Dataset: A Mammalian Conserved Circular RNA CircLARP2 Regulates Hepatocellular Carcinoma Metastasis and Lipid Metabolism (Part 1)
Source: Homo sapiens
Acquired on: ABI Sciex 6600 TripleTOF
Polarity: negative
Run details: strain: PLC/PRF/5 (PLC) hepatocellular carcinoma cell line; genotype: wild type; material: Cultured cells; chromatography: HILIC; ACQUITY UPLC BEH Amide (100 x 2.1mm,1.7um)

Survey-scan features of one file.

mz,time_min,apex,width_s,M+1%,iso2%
888.6160,10.79,6.5e5,7,-,-
932.6417,10.79,4.7e5,7,84,-
1508.1099,10.79,4.3e5,7,76,-
930.5903,10.79,3.3e5,6,65,-
860.5701,10.79,3.2e5,7,56,-
803.5693,10.79,3.1e5,14,-,-
1496.1128,10.79,2.1e5,5,-,-
1567.1419,10.79,1.4e5,4,-,-
816.5187,10.81,7.0e5,6,46,-
1649.1918,10.81,4.4e5,8,73,-
1642.2030,10.81,3.2e5,14,85,-
1676.1830,10.81,3.0e5,5,84,-
206.9729,10.81,2.9e5,14,-,-
1623.1810,10.81,1.8e5,6,-,-
796.5895,10.83,9.0e5,10,51,-
660.4999,10.83,8.3e5,6,37,-
957.5719,10.83,4.5e5,5,-,-
924.5973,10.83,4.2e5,6,40,-
1604.1895,10.83,2.7e5,5,120,-
789.6190,10.83,2.1e5,6,-,-
850.6007,10.83,1.8e5,4,-,-
887.5723,10.83,1.8e5,8,-,-
842.5364,10.83,1.7e5,8,-,-
1473.1101,10.83,1.2e5,6,-,-
1466.0629,10.84,3.4e5,5,92,-
1511.1280,10.84,3.3e5,7,83,53
233.1551,10.84,1.3e5,10,-,-
1607.1159,10.86,3.6e5,5,115,-
886.5821,10.86,3.4e5,8,-,-
726.5926,10.88,6.0e5,6,59,-
1442.0655,10.88,4.3e5,6,117,-
562.5223,10.88,3.3e5,5,-,-
716.8900,10.89,1.1e6,8,40,-
1529.1402,10.89,8.2e5,13,-,-
846.4842,10.89,7.8e5,7,44,-
1456.0422,10.89,6.6e5,6,77,47
1464.1044,10.89,3.0e5,13,132,-
1506.0716,10.89,2.7e5,9,-,-
840.5793,10.89,2.0e5,17,-,-
452.2806,10.89,2.0e5,7,-,-
1490.1226,10.91,1.1e6,8,90,53
842.5924,10.91,5.0e5,6,72,-
717.1627,10.91,4.6e5,5,-,-
1404.0482,10.91,4.0e5,8,87,-
1445.1289,10.91,3.6e5,3,-,-
877.5840,10.91,3.0e5,11,-,-
281.2496,10.93,8.4e5,14,28,-
853.6493,10.93,8.3e5,11,73,-
1482.0622,10.93,2.7e5,5,-,-
828.5753,10.93,2.0e5,17,-,-
1540.1389,10.94,4.7e5,8,93,-
1507.0740,10.94,3.6e5,9,106,61
1468.0792,10.94,3.0e5,13,-,-
1454.0651,10.94,3.0e5,6,-,-
1431.0689,10.94,2.9e5,7,-,-
760.5832,10.94,2.5e5,8,-,-
255.2337,10.94,2.1e5,8,-,-
1528.1391,10.96,9.0e5,13,-,-
800.5839,10.96,6.0e5,6,-,-
766.9273,10.96,5.4e5,8,-,-
1526.1196,10.96,2.0e5,5,139,-
1560.1079,10.97,5.1e5,5,-,-
1530.1425,10.97,3.8e5,14,-,-
1483.0633,10.97,2.7e5,6,-,-
872.4990,10.99,5.2e5,10,47,-
1532.0780,10.99,4.2e5,8,83,-
743.1883,10.99,4.1e5,8,-,-
1554.1410,10.99,3.9e5,13,-,-
896.4991,10.99,2.5e5,8,-,-
1469.0812,10.99,2.4e5,10,-,-
890.6322,11.00,1.1e6,9,79,-
742.9101,11.00,9.7e5,8,52,-
906.6276,11.00,4.5e5,10,-,-
367.3594,11.00,2.9e5,6,-,-
1476.5084,11.00,2.7e5,6,-,-
1462.9984,11.00,2.5e5,8,-,-
1516.1382,11.02,6.6e5,16,106,-
1463.1142,11.02,5.5e5,5,-,-
1480.1358,11.02,3.4e5,4,93,-
1579.1570,11.02,2.6e5,10,-,-
762.9573,11.02,2.4e5,6,-,-
781.5628,11.04,3.0e5,7,-,-
231.9321,11.05,4.0e5,13,-,-
1513.1414,11.05,4.0e5,9,-,-
842.6238,11.05,3.3e5,9,-,-
827.6034,11.05,2.8e5,18,-,-
880.6097,11.07,9.5e5,7,52,-
1506.1544,11.07,8.1e5,6,105,-
1626.9537,11.07,5.3e5,8,81,44
729.5107,11.07,2.3e5,6,-,-
873.6736,11.08,6.9e5,7,65,-
1537.1551,11.08,5.1e5,4,-,-
859.6207,11.08,3.2e5,7,-,-
1253.7604,11.10,9.4e5,6,68,29
1600.1873,11.10,4.2e5,6,87,67
797.5936,11.10,3.5e5,6,-,-
918.5427,11.10,2.6e5,6,-,-
1610.2133,11.10,2.1e5,8,-,-
1583.1879,11.12,2.9e5,6,-,-
847.6594,11.12,2.4e5,10,-,-
